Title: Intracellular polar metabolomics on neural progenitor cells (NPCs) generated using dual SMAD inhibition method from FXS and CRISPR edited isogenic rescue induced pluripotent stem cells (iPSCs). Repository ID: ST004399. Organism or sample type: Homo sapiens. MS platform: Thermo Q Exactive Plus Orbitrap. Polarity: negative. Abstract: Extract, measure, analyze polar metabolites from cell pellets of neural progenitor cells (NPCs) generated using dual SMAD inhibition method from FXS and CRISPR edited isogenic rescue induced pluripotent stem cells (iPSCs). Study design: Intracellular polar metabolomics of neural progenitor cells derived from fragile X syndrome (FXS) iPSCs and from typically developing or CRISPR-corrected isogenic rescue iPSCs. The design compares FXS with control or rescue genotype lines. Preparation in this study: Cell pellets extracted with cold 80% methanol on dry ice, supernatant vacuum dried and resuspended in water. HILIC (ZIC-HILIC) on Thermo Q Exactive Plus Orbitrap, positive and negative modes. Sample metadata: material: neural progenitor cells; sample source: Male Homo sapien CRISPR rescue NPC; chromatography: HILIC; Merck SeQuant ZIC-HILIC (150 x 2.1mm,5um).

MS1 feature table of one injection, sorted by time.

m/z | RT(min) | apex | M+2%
187.081 | 0.44 | 1.1e5 | -
192.077 | 0.44 | 1.0e5 | -
215.057 | 0.44 | 9.8e4 | -
125.071 | 0.44 | 9.8e4 | -
139.061 | 0.44 | 9.6e4 | -
160.070 | 0.44 | 9.4e4 | -
126.030 | 0.44 | 9.1e4 | -
204.052 | 0.44 | 9.1e4 | -
236.094 | 0.44 | 8.2e4 | -
175.025 | 0.44 | 8.1e4 | -
219.088 | 0.44 | 8.1e4 | -
179.034 | 0.44 | 7.9e4 | -
99.055 | 0.44 | 6.9e4 | -
220.083 | 0.44 | 6.6e4 | -
139.014 | 0.44 | 6.6e4 | -
164.034 | 0.52 | 6.7e4 | -
84.019 | 0.54 | 6.8e4 | -
122.054 | 0.54 | 6.6e4 | -
72.992 | 0.56 | 1.4e5 | -
180.041 | 0.56 | 7.4e4 | -
134.972 | 0.56 | 6.8e4 | -
158.054 | 0.56 | 6.5e4 | -
112.003 | 0.59 | 7.0e4 | -
172.969 | 0.59 | 6.6e4 | -
116.958 | 0.61 | 7.9e4 | -
149.993 | 0.61 | 7.6e4 | -
149.054 | 0.68 | 6.2e4 | -
127.003 | 0.71 | 7.7e4 | -
170.046 | 0.71 | 7.5e4 | -
134.041 | 0.71 | 6.3e4 | -
123.901 | 0.73 | 7.9e4 | -
114.935 | 0.73 | 6.3e4 | -
123.066 | 0.76 | 1.1e5 | -
187.073 | 0.76 | 9.3e4 | -
165.041 | 0.76 | 8.9e4 | -
154.959 | 0.76 | 7.5e4 | -
192.077 | 0.76 | 6.9e4 | -
119.043 | 0.76 | 6.3e4 | -
73.016 | 0.78 | 8.4e4 | -
120.065 | 0.80 | 4.2e5 | -
